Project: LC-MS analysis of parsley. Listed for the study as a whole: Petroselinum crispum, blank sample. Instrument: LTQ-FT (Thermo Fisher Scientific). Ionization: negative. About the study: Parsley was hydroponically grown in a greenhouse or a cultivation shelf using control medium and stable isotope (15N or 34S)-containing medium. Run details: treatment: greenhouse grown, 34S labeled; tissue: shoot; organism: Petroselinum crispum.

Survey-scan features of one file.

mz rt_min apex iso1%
887.3397 36.03 2.3e4 38
857.1969 36.03 2.2e4 31
873.1708 36.03 2.1e4 40
781.2423 36.03 1.9e4 42
509.2247 36.03 1.8e4 30
851.2836 36.03 1.6e4 -
979.2578 36.07 6.6e4 44
897.3246 36.07 1.9e4 48
849.2674 36.07 1.8e4 44
767.2623 36.07 1.7e4 -
957.3089 36.10 7.0e4 40
517.1568 36.10 6.6e4 22
883.2512 36.10 3.6e4 41
719.2410 36.10 2.2e4 31
1013.2778 36.12 8.2e4 42
473.1305 36.12 3.5e4 20
517.1205 36.16 6.3e4 24
655.1518 36.16 4.8e4 23
579.1938 36.19 3.0e4 23
511.1464 36.19 2.9e4 24
875.2461 36.19 2.8e4 40
465.1409 36.19 1.9e4 31
771.1989 36.19 1.8e4 33
477.1619 36.19 1.7e4 -
563.2349 36.23 3.3e4 24
495.1724 36.27 1.7e4 -
440.1302 36.27 1.6e4 -
661.1986 36.30 2.3e4 26
509.1882 36.30 1.9e4 -
409.1720 36.30 1.7e4 25
883.3088 36.30 1.6e4 49
461.1669 36.34 6.9e4 17
437.2033 36.34 3.6e4 20
657.2979 36.34 2.7e4 31
455.0978 36.34 1.7e4 -
363.1664 36.34 1.6e4 -
847.2152 36.34 1.6e4 51
659.2408 36.37 2.5e4 27
711.1417 36.37 2.2e4 30
527.2352 36.37 2.1e4 -
285.0619 36.41 8.9e4 13
837.3033 36.41 8.8e4 35
751.2671 36.41 2.7e4 39
497.1881 36.41 2.5e4 20
719.2985 36.41 2.1e4 36
731.3343 36.41 1.9e4 34
709.2926 36.44 2.2e4 25
797.2727 36.44 2.1e4 37
885.3607 36.47 5.3e4 41
377.1457 36.47 2.5e4 18
799.3245 36.47 2.1e4 34
415.1381 36.47 1.7e4 -
587.2563 36.51 9.5e4 21
771.3295 36.51 3.8e4 34
811.3243 36.51 3.1e4 40
671.2774 36.51 3.1e4 32
751.3612 36.51 2.8e4 36
625.2718 36.51 1.9e4 32
777.3400 36.55 5.3e4 31
621.2981 36.55 3.4e4 28
477.1984 36.55 3.3e4 25
665.2306 36.55 2.3e4 -
967.4241 36.55 1.7e4 48
461.1093 36.59 3.9e4 22
525.2196 36.59 3.8e4 -
341.0882 36.59 2.4e4 -
479.1201 36.63 3.0e4 22
529.2509 36.67 3.1e4 20
393.1770 36.67 2.5e4 13
475.1462 36.67 2.3e4 21
901.3558 36.67 1.9e4 49
561.2195 36.70 3.6e4 20
509.2246 36.74 7.7e4 22
487.1463 36.77 6.6e4 22
365.1821 36.77 2.2e4 -
685.1627 36.80 7.0e4 27
1115.3479 36.80 2.0e4 -
835.3270 36.80 2.0e4 -
1093.3635 36.80 1.7e4 62
655.1520 36.83 5.7e4 27
847.2894 36.83 4.6e4 36
609.1325 36.83 3.0e4 33
917.3313 36.83 2.6e4 44
1219.3016 36.83 2.5e4 60
1067.2911 36.83 2.2e4 59
1117.3635 36.83 2.1e4 58
943.4044 36.83 2.0e4 54
1395.4447 36.83 1.9e4 49
989.3156 36.83 1.6e4 44
1261.3515 36.87 8.4e4 65
630.1706 36.87 7.0e4 59
163.0399 36.87 5.2e4 -
813.2471 36.87 4.3e4 -
935.7488 36.87 3.7e4 -
1291.3624 36.87 3.0e4 -
772.1972 36.87 2.5e4 49
967.4039 36.87 2.1e4 46
552.5261 36.87 1.7e4 -
595.1676 36.87 1.7e4 -
581.5979 36.87 1.6e4 -
